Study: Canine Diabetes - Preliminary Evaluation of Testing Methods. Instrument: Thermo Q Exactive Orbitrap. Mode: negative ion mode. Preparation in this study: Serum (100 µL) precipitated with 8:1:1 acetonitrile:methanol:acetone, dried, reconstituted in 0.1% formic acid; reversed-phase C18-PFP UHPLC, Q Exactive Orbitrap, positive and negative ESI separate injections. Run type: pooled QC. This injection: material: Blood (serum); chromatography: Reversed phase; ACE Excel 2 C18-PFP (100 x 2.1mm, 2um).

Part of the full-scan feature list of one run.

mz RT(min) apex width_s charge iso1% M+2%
187.1087 6.81 1.8e5 2 1 9 -
284.0886 6.81 1.6e5 2 1 12 -
330.0942 6.81 1.4e5 2 1 14 -
231.1348 6.82 1.5e5 2 1 14 -
212.0200 6.83 2.4e5 2 1 8 -
153.0305 6.83 1.0e5 68 - - -
127.0150 6.84 1.4e5 167 - - -
203.0562 6.84 1.1e5 2 - - -
354.9958 6.84 1.0e5 2 - - -
160.8420 6.84 7.0e5 16 1 3 96
287.0084 6.84 3.8e5 2 1 11 -
164.8361 6.84 2.1e5 13 - - -
293.0255 6.84 1.5e5 2 - - -
193.0273 6.84 1.2e5 2 - - -
215.0093 6.84 1.0e5 2 - - -
116.0353 6.85 1.5e5 106 - - -
186.0771 6.85 9.8e4 4 - - -
92.0066 6.85 1.9e5 2 - - -
219.0874 6.85 1.1e5 6 - - -
227.9971 6.86 8.1e5 2 1 10 6
197.0430 6.87 5.7e5 5 1 5 -
92.0066 6.87 2.1e5 2 - - -
92.0250 6.88 2.0e5 4 - - -
187.0142 6.88 1.2e5 5 - - -
238.9689 6.88 1.1e5 3 - - -
259.0134 6.88 2.1e5 5 1 9 -
233.0123 6.89 5.4e5 2 1 10 4
206.0458 6.90 1.1e5 2 - - -
131.0713 6.90 4.2e5 8 - - -
219.0774 6.90 1.9e5 3 1 12 -
211.0836 6.91 4.9e5 2 1 8 -
195.0523 6.91 4.6e5 2 1 6 -
141.0306 6.91 3.3e5 91 - - -
127.0402 6.91 1.4e5 3 - - -
113.0355 6.92 2.4e5 92 - - -
129.0307 6.92 1.2e5 76 - - -
269.0642 6.93 3.5e5 2 1 12 4
237.0532 6.93 1.5e5 2 1 13 28
218.0491 6.93 1.7e5 2 - - -
175.0974 6.93 2.3e5 2 1 7 -
92.0066 6.93 2.0e5 4 - - -
218.9967 6.94 1.4e5 3 1 10 -
176.0387 6.95 2.1e5 3 1 13 6
229.1192 6.97 3.9e5 2 1 10 -
173.0819 6.97 2.3e5 2 1 9 -
309.1092 6.97 1.8e5 2 1 18 -
298.0000 6.98 2.1e5 2 1 12 -
259.1298 6.98 1.2e5 2 1 12 -
92.0250 6.99 2.0e5 4 - - -
178.9772 6.99 1.1e5 75 - - -
225.0629 6.99 1.0e5 2 - - -
356.0986 7.00 2.6e5 2 1 17 -
156.0667 7.00 1.7e5 2 1 6 -
92.0066 7.01 2.1e5 5 - - -
229.1555 7.01 1.7e5 2 1 14 -
161.0820 7.03 1.5e5 2 - - -
255.0444 7.03 3.1e5 2 1 13 -
152.0465 7.04 2.1e5 82 - - -
123.0201 7.04 1.4e5 95 - - -
310.1157 7.04 9.9e4 2 - - -
167.0325 7.04 5.5e5 2 1 5 -
218.9967 7.04 1.4e5 3 1 10 -
213.0380 7.05 3.2e5 2 - - -
229.0028 7.05 2.8e5 2 - - -
109.0289 7.05 1.7e5 7 1 7 -
235.0199 7.05 1.4e5 2 - - -
149.0479 7.06 1.0e5 3 - - -
92.0250 7.06 1.7e5 1 - - -
269.0642 7.07 4.1e5 2 1 10 -
237.0533 7.07 1.7e5 2 1 14 31
331.0347 7.07 1.1e5 2 1 13 -
107.0249 7.10 1.6e5 88 - - -
161.0819 7.11 2.1e5 2 1 10 -
226.0696 7.11 1.6e5 2 - - -
125.0357 7.11 2.2e5 98 1 6 -
227.1037 7.11 1.7e5 2 1 9 -
92.0250 7.12 1.9e5 17 - - -
292.0861 7.12 1.7e5 2 1 15 10
108.0202 7.13 1.1e5 104 - - -
269.0642 7.14 7.6e5 2 1 10 3
237.0533 7.14 3.0e5 2 1 14 33
331.0347 7.14 2.1e5 2 1 12 -
259.0353 7.14 1.4e5 2 - - -
337.0518 7.14 9.9e4 2 - - -
126.0561 7.14 1.2e5 2 - - -
397.2202 7.14 1.1e5 1 1 18 -
259.1297 7.17 1.5e5 2 1 14 -
175.0975 7.17 1.9e5 3 1 10 -
96.9693 7.17 4.7e5 410 - - -
96.0088 7.17 9.8e4 26 - - -
253.1192 7.18 1.8e5 2 1 13 -
229.1555 7.20 1.1e5 2 - - -
274.0026 7.22 3.3e5 4 1 12 4
199.0612 7.22 1.1e5 2 - - -
285.0476 7.23 1.3e5 2 1 12 -
263.0396 7.23 1.0e5 2 - - -
151.0513 7.23 1.9e5 2 1 7 -
219.0873 7.23 1.7e5 2 1 12 -
233.0124 7.23 1.5e5 4 1 9 -
157.0506 7.23 4.9e5 2 1 7 -
261.0072 7.25 1.1e5 3 - - -
144.0666 7.25 1.6e5 4 - - -
304.9140 7.25 1.2e5 60 - - -
247.1186 7.26 1.7e5 2 1 14 -
190.0543 7.27 7.7e5 2 1 11 5
227.9972 7.27 2.3e5 2 1 11 6
260.0233 7.29 6.1e5 2 1 11 4
257.0604 7.30 1.1e5 2 - - -
257.1007 7.30 1.2e5 2 - - -
247.1186 7.31 1.2e5 2 1 12 -
127.0401 7.31 5.7e5 2 1 6 -
143.0350 7.31 1.4e5 2 - - -
123.9021 7.31 1.3e5 22 - - -
132.8679 7.32 6.2e5 20 - - -
125.0609 7.32 3.3e5 2 1 7 -
99.0449 7.32 2.3e5 2 1 6 -
134.8654 7.33 6.0e5 19 - - -
136.8629 7.33 2.1e5 18 - - -
166.9243 7.33 1.6e5 77 - - -
216.9811 7.35 3.6e5 3 1 8 -
143.0713 7.35 1.7e5 4 - - -
187.0611 7.35 3.9e5 2 1 11 -
257.1007 7.36 1.2e5 2 - - -
247.0447 7.36 4.5e5 2 1 8 -
278.9535 7.36 1.3e5 2 - - -
353.0560 7.37 2.3e5 2 1 14 -
276.9556 7.37 1.9e5 2 - - -
225.0629 7.37 1.7e5 2 - - -
375.0379 7.37 1.4e5 2 1 15 -
79.9565 7.37 1.4e5 3 - - -
180.0542 7.37 1.1e5 2 - - -
92.0066 7.38 2.1e5 21 - - -
230.9488 7.38 1.8e5 5 - - -
93.0335 7.38 4.1e5 5 1 9 -
368.9717 7.38 3.6e5 4 1 18 8
302.9491 7.38 2.7e5 5 - - -
284.9684 7.38 1.7e5 5 - - -
257.9690 7.38 1.0e5 6 - - -
240.9788 7.38 6.5e5 5 - - -
72.9925 7.39 1.9e5 10 - - -
324.0724 7.39 9.9e4 2 - - -
211.0611 7.40 9.9e4 2 - - -
262.9867 7.40 1.5e5 2 1 11 -
230.0493 7.41 1.2e5 2 1 7 -
308.9661 7.41 2.0e5 6 - - -
247.1186 7.41 1.2e5 2 - - -
262.0331 7.42 1.4e5 2 1 13 -
124.0405 7.43 3.0e5 3 1 9 -
242.0128 7.43 1.2e5 2 - - -
259.0134 7.43 3.1e5 4 1 12 -
122.0361 7.43 2.3e5 81 - - -
109.0406 7.43 2.1e5 98 1 8 -
140.0466 7.43 1.2e5 80 - - -
131.0713 7.44 4.5e5 6 1 7 -
136.0516 7.44 1.6e5 89 - - -
127.0513 7.44 1.0e5 85 - - -
187.0143 7.44 1.9e5 4 - - -
274.0391 7.44 1.4e5 2 - - -
283.0800 7.44 2.1e5 2 1 13 -
265.0304 7.44 1.2e5 4 - - -
186.0772 7.45 1.3e5 5 - - -
151.0400 7.46 2.5e5 3 - - -
370.0776 7.46 3.8e5 2 1 16 6
221.0930 7.46 2.1e5 2 1 14 -
201.0769 7.46 1.7e5 2 1 12 -
203.9970 7.46 6.0e5 3 1 7 4
229.1556 7.46 3.2e5 2 1 12 -
92.0250 7.46 1.6e5 21 - - -
179.0463 7.46 1.6e5 2 - - -
204.0299 7.47 1.1e5 2 1 14 -
172.0980 7.47 9.8e4 3 - - -
249.0380 7.47 7.0e5 2 1 10 -
257.0642 7.47 6.0e5 2 1 8 -
113.0243 7.47 5.9e5 2 1 7 -
319.0346 7.47 1.8e5 2 1 14 -
311.0086 7.47 1.6e5 2 1 14 -
247.0270 7.47 1.6e5 2 - - -
225.0535 7.47 1.2e5 2 - - -
246.9918 7.47 1.1e5 3 - - -
239.0093 7.48 1.9e5 2 1 16 34
202.1085 7.49 1.5e5 2 - - -
343.0667 7.49 2.7e5 2 1 19 -
247.1188 7.49 2.2e5 2 1 10 -
293.0620 7.50 4.0e5 2 1 10 -
251.0686 7.50 1.5e5 2 1 19 28
216.0956 7.50 1.5e5 2 1 13 -
317.0853 7.50 1.3e5 2 - - -
271.0801 7.50 1.0e5 2 - - -
429.1741 7.50 6.9e5 1 1 21 4
407.1920 7.50 4.3e5 1 1 21 -
445.1393 7.50 3.1e5 1 1 21 -
301.0691 7.50 2.4e5 2 1 14 -
185.0818 7.50 2.2e5 2 1 10 -
451.1562 7.50 2.0e5 2 1 25 -
331.0344 7.50 1.6e5 2 1 15 -
303.0174 7.50 1.5e5 2 1 9 -
292.9885 7.50 1.2e5 2 - - -
277.0156 7.50 1.2e5 2 - - -
467.1210 7.50 1.1e5 2 1 27 -
261.0510 7.51 3.7e5 2 1 12 33
315.0698 7.51 2.8e5 2 1 11 -
355.0323 7.51 2.0e5 2 1 16 -
167.0384 7.51 1.3e5 3 - - -
209.0678 7.51 6.0e5 2 1 10 -
164.8362 7.51 2.8e5 5 - - -
317.0336 7.52 4.0e5 2 1 14 4
92.0066 7.52 2.3e5 16 - - -
227.1036 7.52 9.9e4 2 - - -
411.1268 7.52 1.2e5 1 1 17 -
208.0615 7.53 3.5e5 2 - - -
146.9386 7.53 3.1e5 80 - - -
121.0296 7.53 2.4e5 3 - - -
230.9967 7.53 1.8e5 3 1 9 -
249.0380 7.53 1.2e5 2 - - -
187.0975 7.54 5.3e5 2 1 10 -
169.0507 7.55 1.2e5 4 - - -
158.9786 7.55 1.6e5 79 - - -
190.9284 7.55 4.4e5 80 - - -
242.9433 7.55 4.4e5 76 - - -
164.9272 7.56 5.0e5 80 - - -
157.0506 7.56 4.0e5 2 1 7 -
172.0980 7.56 2.9e5 2 1 10 -
222.0771 7.58 6.3e5 2 1 14 -
144.0456 7.58 1.4e5 2 - - -
309.1191 7.58 1.1e5 2 - - -
215.0923 7.58 7.6e5 2 1 10 -
246.9916 7.58 3.4e5 2 1 9 5
171.0664 7.59 2.6e5 2 1 9 -
257.0643 7.59 3.9e5 2 1 9 -
113.0243 7.59 3.6e5 2 1 5 -
319.0346 7.59 1.2e5 2 1 13 -
199.0588 7.59 3.4e5 2 1 7 -
188.0929 7.60 5.0e5 2 - - -
248.9602 7.60 1.3e5 6 - - -
156.0666 7.61 3.0e5 3 1 9 -
119.9470 7.61 1.0e5 6 - - -
245.1030 7.61 1.0e5 3 - - -
145.0508 7.62 2.5e5 3 - - -
336.0594 7.62 1.5e5 3 1 33 -
249.0071 7.62 1.3e5 2 - - -
264.0604 7.62 1.2e5 2 - - -
230.1031 7.62 4.9e5 2 1 12 -
260.0328 7.62 2.2e5 2 - - -
494.1439 7.62 2.1e5 2 1 36 -
413.2101 7.62 1.9e5 2 1 38 -
175.0615 7.62 1.7e5 3 - - -
201.0770 7.62 1.6e5 2 - - -
242.0781 7.62 1.2e5 2 - - -
332.1251 7.62 1.1e5 2 - - -
117.0193 7.62 1.0e5 3 - - -
432.1731 7.63 7.9e5 2 1 35 7
249.0879 7.63 7.1e5 2 1 13 -
133.0143 7.63 4.9e5 2 - - -
165.0192 7.63 4.2e5 2 1 9 -
220.9395 7.63 3.7e5 3 - - -
72.9925 7.63 2.2e5 9 - - -
289.1222 7.63 2.0e5 2 1 14 -
293.1141 7.63 1.6e5 1 - - -
205.0954 7.63 1.6e5 2 - - -
252.1068 7.63 1.3e5 2 1 21 -
655.2247 7.63 1.0e5 2 1 56 -
239.0592 7.63 5.1e5 2 1 16 32
233.0124 7.63 4.1e5 2 1 9 -
116.0503 7.63 2.7e5 2 - - -
333.0405 7.63 7.6e5 3 - - -
491.1249 7.63 5.3e5 2 1 33 6
497.1408 7.63 2.2e5 2 1 31 -
649.2092 7.63 2.0e5 2 1 38 -
132.9951 7.63 1.6e5 2 - - -
157.0506 7.64 2.7e5 2 - - -
216.9812 7.64 2.6e5 2 - - -
187.0613 7.64 1.4e5 3 - - -
169.0508 7.64 1.4e5 3 - - -
113.0607 7.64 1.2e5 3 - - -
261.0411 7.64 5.4e5 3 1 11 31
323.0118 7.64 1.1e5 3 - - -
328.0969 7.64 1.0e5 2 - - -
175.0975 7.64 5.4e5 2 1 9 -
210.0883 7.64 1.5e5 2 - - -
213.0770 7.64 1.3e5 3 1 20 -
334.0441 7.64 1.2e5 3 1 11 -
339.1659 7.64 1.2e5 2 - - -
269.0691 7.64 1.1e5 2 - - -
173.0929 7.64 9.9e4 2 - - -
231.0873 7.64 9.8e4 2 - - -
339.0572 7.65 3.1e5 3 - - -
97.0041 7.65 2.1e5 4 - - -
349.0126 7.65 1.3e5 4 1 18 -
401.0275 7.65 1.1e5 2 1 19 -
257.1031 7.65 1.4e5 2 - - -
261.1341 7.65 1.1e5 2 1 16 -
228.9810 7.67 5.3e5 2 1 8 5
152.9785 7.67 2.0e5 145 - - -
230.0127 7.68 5.0e5 2 1 8 3
188.0352 7.68 3.3e5 3 1 12 -
207.0428 7.69 3.0e5 2 1 11 36
307.0410 7.69 2.9e5 2 1 13 -
211.0612 7.69 2.2e5 2 1 12 -
369.0112 7.69 1.9e5 2 1 14 -
316.9962 7.69 1.5e5 2 1 13 11
296.9387 7.69 1.4e5 2 1 13 66
290.9953 7.69 1.1e5 2 - - -
217.0716 7.69 3.8e5 2 1 10 -
245.1029 7.69 1.1e5 2 - - -
259.1081 7.70 1.7e5 2 1 20 -
262.1274 7.70 1.1e5 2 1 15 -
138.0560 7.71 2.9e5 2 1 7 -
182.0459 7.71 1.7e5 2 - - -
184.0615 7.71 1.5e5 2 - - -
241.1193 7.71 1.2e5 2 1 11 -
215.0923 7.71 1.1e5 2 1 13 -
246.9916 7.72 1.0e5 3 - - -
301.1767 7.73 4.2e5 2 1 16 -
201.0768 7.73 1.7e5 2 1 10 -
215.0327 7.73 1.3e5 1 - - -
172.0980 7.74 7.9e5 2 1 8 -
92.0250 7.74 1.6e5 8 - - -
255.0850 7.74 1.5e5 2 1 9 -
195.0774 7.74 9.9e4 2 - - -
146.9611 7.75 2.3e5 46 - - -
141.0557 7.75 1.1e5 2 - - -
293.1143 7.75 4.1e5 2 1 16 -
157.0506 7.75 2.3e5 3 1 9 -
257.1017 7.76 1.0e5 3 - - -
229.1079 7.78 1.7e5 3 1 13 -
145.0870 7.78 1.5e5 2 - - -
353.1451 7.78 1.5e5 2 1 16 -
252.0875 7.78 1.6e5 2 1 13 -
129.0194 7.80 3.2e5 2 1 6 -
301.0904 7.80 2.5e5 2 1 13 -
199.0588 7.81 2.3e5 3 1 7 -
331.0492 7.82 1.3e5 2 1 13 -
137.0244 7.82 1.7e5 2 - - -
201.0768 7.83 2.6e5 3 1 10 -
203.0923 7.84 1.3e5 2 - - -
184.0977 7.85 1.6e5 2 1 11 -
243.0185 7.85 5.6e5 2 1 8 11
249.0355 7.85 3.0e5 2 1 8 -
241.1193 7.85 5.7e5 2 1 11 -
227.0535 7.85 1.7e5 2 - - -
311.0061 7.85 1.5e5 2 1 9 -
341.1224 7.85 1.3e5 1 1 18 -
195.0428 7.85 1.2e5 2 - - -
258.9909 7.85 1.2e5 2 1 10 -
97.0656 7.85 1.1e5 2 - - -
92.0250 7.88 1.4e5 4 - - -
158.0823 7.88 7.4e5 3 - - -
119.9470 7.88 1.0e5 6 - - -
92.0066 7.88 2.3e5 18 - - -
183.0662 7.88 1.6e5 2 - - -
230.9557 7.88 1.0e5 7 - - -
189.1132 7.89 2.7e5 2 1 12 -
276.0004 7.89 7.9e5 2 1 12 9
106.0409 7.89 3.6e5 93 - - -
337.1744 7.89 1.9e5 2 1 15 -
265.0847 7.90 6.4e5 1 1 12 31
359.0659 7.90 2.2e5 2 1 14 -
287.0664 7.90 1.3e5 2 1 12 25
190.0509 7.92 3.7e5 2 1 11 -
137.0244 7.92 2.6e5 2 - - -
243.1713 7.93 3.7e5 2 1 16 -
215.0921 7.93 1.9e5 2 1 9 -
297.9799 7.93 1.1e5 2 - - -
241.1078 7.93 1.0e5 3 - - -
308.0088 7.93 7.4e5 2 1 13 -
357.1089 7.93 6.6e5 2 1 24 -
236.0095 7.93 6.4e5 2 1 11 30
379.0909 7.93 5.7e5 2 1 20 4
214.0277 7.93 4.5e5 2 1 11 30
314.0258 7.93 3.2e5 3 1 13 -
303.9234 7.93 2.2e5 2 - - -
375.9959 7.93 1.8e5 2 1 14 -
305.9206 7.93 1.5e5 2 - - -
290.0282 7.93 1.3e5 2 - - -
276.0275 7.93 1.2e5 2 - - -
441.0614 7.93 9.8e4 2 1 25 -
158.8466 7.94 1.4e5 3 - - -
319.1510 7.94 1.2e5 2 - - -
189.1133 7.94 2.0e5 2 1 13 -
464.1439 7.94 1.9e5 1 1 25 -
397.1712 7.94 1.1e5 2 1 17 -
127.0765 7.94 9.8e4 2 - - -
261.0073 7.95 5.1e5 2 - - -
181.0505 7.95 3.3e5 2 1 10 -
119.0502 7.95 9.8e4 2 - - -
527.2143 7.95 2.3e5 1 1 27 -
353.0989 7.95 2.1e5 2 1 15 -
299.0801 7.95 1.6e5 2 1 15 33
170.8709 7.95 1.5e5 8 - - -
145.0616 7.96 3.4e5 2 1 5 -
393.0615 7.96 2.7e5 2 1 15 -
321.0620 7.96 1.8e5 2 1 19 34
399.0783 7.96 1.3e5 2 1 18 -
239.0899 7.97 3.0e5 2 1 10 -
169.9918 7.97 1.8e5 2 - - -
291.1348 7.97 5.3e5 2 1 19 -
142.0662 7.97 3.5e5 2 - - -
281.1062 7.97 1.1e5 2 1 19 26
230.9967 7.97 3.4e5 3 1 8 4
157.0506 7.98 1.2e5 2 - - -
